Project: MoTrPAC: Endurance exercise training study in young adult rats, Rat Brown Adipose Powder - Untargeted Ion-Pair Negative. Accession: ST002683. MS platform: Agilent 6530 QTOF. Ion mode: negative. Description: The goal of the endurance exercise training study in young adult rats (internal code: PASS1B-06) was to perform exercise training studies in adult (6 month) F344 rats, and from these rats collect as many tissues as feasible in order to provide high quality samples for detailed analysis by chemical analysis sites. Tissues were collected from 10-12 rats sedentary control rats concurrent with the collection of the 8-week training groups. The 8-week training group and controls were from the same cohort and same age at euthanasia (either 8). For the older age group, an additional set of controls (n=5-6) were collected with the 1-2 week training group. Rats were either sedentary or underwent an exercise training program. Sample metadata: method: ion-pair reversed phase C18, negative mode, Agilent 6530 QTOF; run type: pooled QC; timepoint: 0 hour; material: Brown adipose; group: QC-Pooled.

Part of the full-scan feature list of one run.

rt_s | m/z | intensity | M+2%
341 | 444.939 | 2.4e3 | -
341 | 368.951 | 2.4e3 | -
341 | 306.961 | 2.3e3 | -
342 | 132.924 | 1.1e4 | -
342 | 303.952 | 1.1e4 | -
342 | 595.938 | 1.0e4 | -
342 | 369.008 | 9.7e3 | -
342 | 399.939 | 8.3e3 | -
342 | 342.925 | 6.4e3 | -
342 | 308.988 | 5.6e3 | -
342 | 100.934 | 5.5e3 | -
342 | 324.094 | 5.1e3 | -
342 | 445.979 | 5.0e3 | -
342 | 499.952 | 4.8e3 | -
342 | 593.947 | 4.8e3 | -
342 | 444.995 | 4.2e3 | -
342 | 424.928 | 4.0e3 | -
342 | 270.978 | 4.0e3 | -
342 | 648.200 | 3.9e3 | -
342 | 413.002 | 3.7e3 | -
342 | 431.962 | 3.0e3 | -
342 | 575.937 | 2.9e3 | -
342 | 433.963 | 2.7e3 | -
342 | 344.919 | 2.6e3 | -
342 | 287.006 | 2.3e3 | -
342 | 693.898 | 2.2e3 | -
343 | 130.944 | 1.1e4 | -
343 | 175.025 | 6.5e3 | -
343 | 145.014 | 6.2e3 | -
343 | 111.009 | 5.9e3 | -
343 | 481.948 | 5.8e3 | -
343 | 57.035 | 5.6e3 | -
343 | 365.036 | 5.5e3 | -
343 | 384.974 | 4.7e3 | -
343 | 352.980 | 4.5e3 | -
343 | 521.960 | 3.3e3 | -
343 | 255.011 | 3.2e3 | -
343 | 286.951 | 3.0e3 | -
343 | 370.954 | 3.0e3 | -
343 | 627.959 | 2.9e3 | -
343 | 466.978 | 2.7e3 | -
343 | 273.942 | 2.6e3 | -
343 | 526.997 | 2.5e3 | -
343 | 323.959 | 2.4e3 | -
343 | 598.947 | 2.3e3 | -
343 | 83.014 | 2.2e3 | -
343 | 251.017 | 2.2e3 | -
344 | 380.030 | 1.0e4 | -
344 | 689.017 | 7.2e3 | -
344 | 593.031 | 5.1e3 | -
344 | 330.999 | 4.2e3 | -
344 | 189.004 | 3.9e3 | -
344 | 85.030 | 3.7e3 | -
344 | 509.032 | 3.6e3 | -
344 | 366.016 | 3.4e3 | -
344 | 509.967 | 3.0e3 | -
344 | 427.961 | 2.8e3 | -
344 | 337.015 | 2.4e3 | -
344 | 87.009 | 2.3e3 | -
345 | 302.066 | 9.4e3 | -
345 | 589.105 | 6.1e3 | 40
345 | 525.044 | 5.4e3 | -
345 | 312.095 | 5.1e3 | -
345 | 575.020 | 4.4e3 | -
345 | 181.012 | 4.3e3 | -
345 | 397.032 | 3.7e3 | -
345 | 202.928 | 3.5e3 | -
345 | 669.015 | 3.5e3 | -
345 | 124.008 | 3.3e3 | -
345 | 597.032 | 2.6e3 | -
345 | 462.033 | 2.5e3 | -
345 | 115.004 | 2.5e3 | -
345 | 668.100 | 2.5e3 | -
345 | 481.030 | 2.3e3 | -
346 | 475.009 | 6.8e3 | -
346 | 384.026 | 6.3e3 | -
346 | 399.028 | 6.2e3 | -
346 | 521.046 | 5.8e3 | -
346 | 349.014 | 4.8e3 | -
346 | 554.983 | 3.5e3 | -
346 | 434.990 | 3.4e3 | -
346 | 381.026 | 3.3e3 | -
346 | 464.034 | 2.9e3 | -
346 | 359.010 | 2.7e3 | -
346 | 304.065 | 2.7e3 | -
346 | 626.967 | 2.4e3 | -
346 | 552.983 | 2.4e3 | -
347 | 471.105 | 2.8e3 | -
347 | 557.008 | 2.6e3 | -
349 | 381.015 | 2.7e3 | -
349 | 415.980 | 2.3e3 | -
350 | 251.975 | 5.1e3 | -
350 | 365.920 | 4.9e3 | -
350 | 263.994 | 3.7e3 | -
350 | 211.960 | 2.8e3 | -
352 | 234.977 | 1.0e4 | -
352 | 119.036 | 5.5e3 | -
352 | 236.973 | 3.9e3 | -
352 | 103.922 | 2.6e3 | -
353 | 102.977 | 8.2e3 | -
353 | 423.039 | 2.6e3 | -
353 | 147.947 | 2.2e3 | -
354 | 228.946 | 4.2e3 | -
354 | 591.178 | 3.5e3 | -
354 | 500.128 | 3.4e3 | -
354 | 290.946 | 3.4e3 | -
354 | 391.968 | 2.5e3 | -
355 | 401.059 | 8.8e3 | -
355 | 344.970 | 8.0e3 | -
355 | 437.070 | 2.9e3 | -
356 | 787.838 | 1.1e4 | -
356 | 447.960 | 9.6e3 | -
356 | 406.077 | 7.7e3 | -
356 | 759.724 | 7.6e3 | -
356 | 383.047 | 6.5e3 | -
356 | 419.068 | 6.2e3 | -
356 | 462.980 | 5.4e3 | -
356 | 491.095 | 4.3e3 | -
356 | 185.013 | 4.2e3 | -
356 | 674.899 | 3.3e3 | -
356 | 307.008 | 3.2e3 | -
356 | 378.110 | 3.0e3 | -
356 | 680.914 | 2.3e3 | -
357 | 888.630 | 1.1e4 | -
357 | 680.044 | 6.3e3 | -
357 | 790.654 | 5.8e3 | -
357 | 737.741 | 5.7e3 | -
357 | 560.956 | 5.3e3 | -
357 | 857.701 | 4.9e3 | -
357 | 396.002 | 4.6e3 | -
357 | 163.026 | 4.6e3 | -
357 | 296.009 | 4.2e3 | -
357 | 57.036 | 3.9e3 | -
357 | 196.951 | 3.3e3 | -
357 | 772.874 | 3.3e3 | -
357 | 637.771 | 3.1e3 | -
357 | 242.035 | 3.0e3 | -
357 | 314.020 | 2.8e3 | -
357 | 440.998 | 2.5e3 | -
358 | 488.878 | 1.2e4 | -
358 | 618.162 | 6.8e3 | -
358 | 716.139 | 5.2e3 | -
358 | 586.854 | 5.0e3 | -
358 | 288.999 | 3.9e3 | -
358 | 642.773 | 3.3e3 | -
358 | 448.817 | 3.0e3 | -
358 | 608.835 | 2.6e3 | -
358 | 635.770 | 2.2e3 | -
359 | 446.821 | 7.5e3 | -
359 | 510.860 | 6.3e3 | -
359 | 544.797 | 5.7e3 | -
359 | 101.026 | 4.9e3 | -
359 | 346.298 | 3.3e3 | -
359 | 546.795 | 2.6e3 | -
360 | 842.736 | 1.2e4 | -
360 | 428.848 | 8.6e3 | -
360 | 728.794 | 7.1e3 | -
360 | 762.732 | 6.7e3 | -
360 | 322.827 | 4.7e3 | -
360 | 198.919 | 4.7e3 | -
360 | 860.707 | 3.9e3 | -
360 | 664.754 | 3.5e3 | -
360 | 956.677 | 3.4e3 | -
360 | 980.667 | 3.4e3 | -
360 | 320.826 | 3.2e3 | -
360 | 800.003 | 3.2e3 | -
360 | 764.729 | 3.1e3 | -
360 | 330.874 | 3.1e3 | -
360 | 836.097 | 3.0e3 | -
360 | 316.828 | 3.0e3 | -
360 | 982.663 | 2.7e3 | -
360 | 826.771 | 2.6e3 | -
360 | 319.826 | 2.6e3 | -
360 | 897.979 | 2.3e3 | -
361 | 388.065 | 5.3e3 | -
361 | 882.691 | 3.5e3 | -
362 | 864.718 | 6.4e3 | -
362 | 290.088 | 4.3e3 | -
362 | 962.694 | 4.0e3 | -
362 | 848.752 | 3.9e3 | -
362 | 548.808 | 3.7e3 | -
363 | 456.011 | 1.0e4 | 76
363 | 434.864 | 8.4e3 | -
363 | 646.784 | 8.1e3 | -
363 | 750.776 | 6.9e3 | -
363 | 652.799 | 5.9e3 | -
363 | 766.743 | 4.0e3 | -
363 | 554.822 | 3.2e3 | -
363 | 426.023 | 2.2e3 | -
364 | 132.900 | 9.8e3 | -
364 | 137.892 | 7.1e3 | -
364 | 336.888 | 3.3e3 | -
365 | 99.926 | 5.2e3 | -
365 | 611.144 | 4.4e3 | -
366 | 400.949 | 4.9e3 | -
366 | 155.866 | 3.7e3 | -
366 | 403.944 | 2.9e3 | -
366 | 270.796 | 2.9e3 | -
367 | 153.868 | 5.1e3 | -
368 | 450.831 | 2.7e3 | -
369 | 399.948 | 1.2e4 | -
369 | 401.946 | 9.4e3 | -
370 | 436.943 | 3.7e3 | 95
372 | 72.943 | 9.7e3 | -
374 | 660.993 | 5.8e3 | -
374 | 476.958 | 5.3e3 | -
374 | 758.970 | 5.1e3 | -
374 | 736.988 | 3.9e3 | -
374 | 752.953 | 2.7e3 | -
374 | 774.934 | 2.3e3 | -
375 | 1019.000 | 3.5e3 | -
375 | 1040.982 | 2.3e3 | -
376 | 1039.112 | 6.0e3 | -
376 | 1181.053 | 4.8e3 | -
376 | 1175.034 | 4.1e3 | 22
377 | 1077.060 | 8.0e3 | 14
377 | 199.001 | 5.7e3 | -
377 | 525.073 | 5.2e3 | -
377 | 592.976 | 4.7e3 | -
377 | 598.993 | 3.9e3 | -
378 | 921.023 | 1.0e4 | 15
378 | 378.981 | 8.4e3 | -
378 | 316.982 | 8.4e3 | -
378 | 78.959 | 7.8e3 | -
378 | 217.004 | 6.8e3 | -
378 | 557.004 | 6.6e3 | -
378 | 899.040 | 6.2e3 | -
378 | 341.025 | 6.0e3 | -
378 | 654.977 | 5.6e3 | -
378 | 915.006 | 5.6e3 | 10
378 | 936.988 | 4.6e3 | 18
378 | 1099.044 | 4.3e3 | 22
378 | 318.979 | 3.7e3 | -
378 | 281.004 | 3.5e3 | -
378 | 59.014 | 3.3e3 | -
378 | 1197.017 | 3.3e3 | -
378 | 160.962 | 3.1e3 | -
378 | 943.005 | 2.8e3 | -
378 | 1034.965 | 2.7e3 | -
378 | 138.980 | 2.5e3 | -
378 | 1012.983 | 2.4e3 | -
378 | 1105.055 | 2.3e3 | -
385 | 1010.028 | 9.3e3 | -
385 | 647.032 | 2.6e3 | -
386 | 477.033 | 4.8e3 | -
386 | 406.318 | 4.0e3 | -
387 | 128.035 | 1.1e4 | -
387 | 419.048 | 9.4e3 | -
387 | 313.052 | 8.2e3 | -
387 | 346.989 | 5.4e3 | -
387 | 325.008 | 4.1e3 | -
387 | 370.223 | 2.4e3 | -
388 | 234.976 | 1.2e4 | 51
388 | 277.024 | 1.1e4 | -
388 | 389.038 | 6.7e3 | -
388 | 483.049 | 6.2e3 | -
388 | 426.994 | 4.7e3 | -
388 | 346.991 | 4.7e3 | -
388 | 531.062 | 3.7e3 | -
388 | 240.049 | 3.6e3 | -
388 | 395.054 | 3.2e3 | -
388 | 459.003 | 2.7e3 | -
388 | 437.021 | 2.6e3 | -
388 | 327.002 | 2.6e3 | -
388 | 501.049 | 2.6e3 | -
388 | 283.041 | 2.5e3 | -
388 | 499.017 | 2.5e3 | -
388 | 425.066 | 2.3e3 | -
389 | 359.028 | 7.3e3 | -
389 | 314.980 | 4.6e3 | -
389 | 471.040 | 3.2e3 | -
389 | 441.031 | 3.0e3 | -
389 | 320.997 | 2.7e3 | -
389 | 365.043 | 2.4e3 | -
389 | 335.033 | 2.3e3 | -
390 | 329.017 | 7.3e3 | -
390 | 171.027 | 5.8e3 | -
390 | 286.969 | 4.9e3 | -
390 | 399.065 | 3.5e3 | -
390 | 208.983 | 3.3e3 | -
390 | 336.963 | 3.1e3 | -
390 | 444.961 | 3.1e3 | -
390 | 354.934 | 2.7e3 | -
390 | 448.977 | 2.6e3 | -
390 | 418.965 | 2.6e3 | -
390 | 206.961 | 2.6e3 | -
391 | 247.014 | 1.0e4 | -
391 | 111.020 | 9.8e3 | -
391 | 204.966 | 6.3e3 | -
391 | 411.020 | 4.6e3 | -
391 | 368.972 | 3.5e3 | -
391 | 371.004 | 3.4e3 | -
391 | 428.994 | 3.3e3 | -
391 | 264.903 | 3.2e3 | -
391 | 401.015 | 2.6e3 | -
391 | 450.975 | 2.4e3 | -
391 | 396.984 | 2.3e3 | -
391 | 370.964 | 2.3e3 | -
392 | 229.012 | 8.4e3 | -
392 | 340.994 | 3.8e3 | -
392 | 416.978 | 3.1e3 | -
392 | 328.939 | 2.8e3 | -
392 | 470.956 | 2.5e3 | -
392 | 312.969 | 2.2e3 | -
393 | 299.006 | 9.9e3 | -
393 | 422.996 | 5.2e3 | -
393 | 306.951 | 4.0e3 | -
393 | 282.957 | 4.0e3 | -
393 | 311.015 | 4.0e3 | -
393 | 511.023 | 3.8e3 | -
393 | 436.941 | 3.2e3 | -
393 | 484.977 | 2.7e3 | -
393 | 459.026 | 2.5e3 | -
393 | 440.954 | 2.3e3 | -
394 | 276.940 | 7.6e3 | -
394 | 388.957 | 5.0e3 | -
394 | 374.993 | 4.6e3 | -
394 | 490.994 | 4.3e3 | -
394 | 408.989 | 4.2e3 | -
394 | 401.045 | 4.0e3 | -
394 | 469.006 | 3.4e3 | -
394 | 506.961 | 3.3e3 | -
394 | 504.997 | 3.0e3 | -
394 | 230.965 | 2.4e3 | -
395 | 489.041 | 1.0e4 | -
395 | 571.045 | 6.1e3 | -
395 | 400.969 | 4.0e3 | -
395 | 236.948 | 3.8e3 | -
395 | 520.999 | 3.6e3 | -
395 | 266.959 | 3.6e3 | -
395 | 404.974 | 3.5e3 | -
395 | 393.017 | 3.2e3 | -
395 | 160.963 | 3.1e3 | -
395 | 392.965 | 3.1e3 | -
395 | 242.964 | 3.1e3 | -
395 | 527.012 | 2.9e3 | -
395 | 482.973 | 2.8e3 | -
395 | 262.995 | 2.7e3 | -
395 | 506.966 | 2.7e3 | -
395 | 463.013 | 2.7e3 | -
395 | 669.019 | 2.7e3 | -
395 | 394.958 | 2.3e3 | -
395 | 272.975 | 2.2e3 | -
396 | 281.004 | 1.0e4 | -
396 | 316.980 | 9.8e3 | -
396 | 801.064 | 9.5e3 | -
396 | 639.011 | 6.7e3 | -
396 | 438.995 | 6.3e3 | -
396 | 363.011 | 5.9e3 | -
396 | 807.083 | 4.9e3 | -
396 | 498.939 | 4.8e3 | -
396 | 476.957 | 4.5e3 | -
396 | 318.976 | 4.0e3 | -
396 | 1083.075 | 3.5e3 | -
396 | 498.981 | 3.1e3 | -
396 | 474.968 | 3.1e3 | -
396 | 394.954 | 2.9e3 | -
396 | 542.978 | 2.8e3 | -
396 | 579.073 | 2.4e3 | -
396 | 654.977 | 2.4e3 | -
396 | 475.018 | 2.3e3 | -
396 | 250.995 | 2.2e3 | -
397 | 547.055 | 1.1e4 | -
397 | 660.993 | 8.0e3 | -
397 | 200.954 | 7.3e3 | -
397 | 563.017 | 7.1e3 | -
397 | 823.046 | 7.1e3 | -
397 | 190.973 | 5.1e3 | -
397 | 921.021 | 5.0e3 | -
397 | 943.006 | 4.7e3 | -
397 | 445.010 | 4.4e3 | -
397 | 557.004 | 3.9e3 | -
397 | 194.939 | 3.6e3 | -
397 | 598.990 | 3.5e3 | -
397 | 412.954 | 3.5e3 | -
397 | 555.082 | 3.4e3 | -
397 | 645.027 | 3.3e3 | -
397 | 385.001 | 3.2e3 | -
397 | 667.012 | 3.1e3 | -
397 | 460.978 | 3.1e3 | -
397 | 569.036 | 2.7e3 | -
397 | 831.076 | 2.5e3 | -
397 | 220.985 | 2.4e3 | -
397 | 936.983 | 2.3e3 | -
397 | 676.960 | 2.2e3 | -
398 | 283.068 | 8.6e3 | -
398 | 509.086 | 7.9e3 | -
398 | 543.098 | 6.2e3 | -
398 | 398.982 | 4.5e3 | -
398 | 364.969 | 4.3e3 | -
398 | 829.066 | 3.6e3 | -
398 | 780.954 | 3.6e3 | -
398 | 758.970 | 2.8e3 | -
398 | 319.038 | 2.8e3 | -
398 | 116.051 | 2.5e3 | -
398 | 537.035 | 2.5e3 | -
398 | 621.017 | 2.5e3 | -
399 | 141.017 | 9.0e3 | -
399 | 407.172 | 7.5e3 | -
399 | 315.096 | 5.0e3 | -
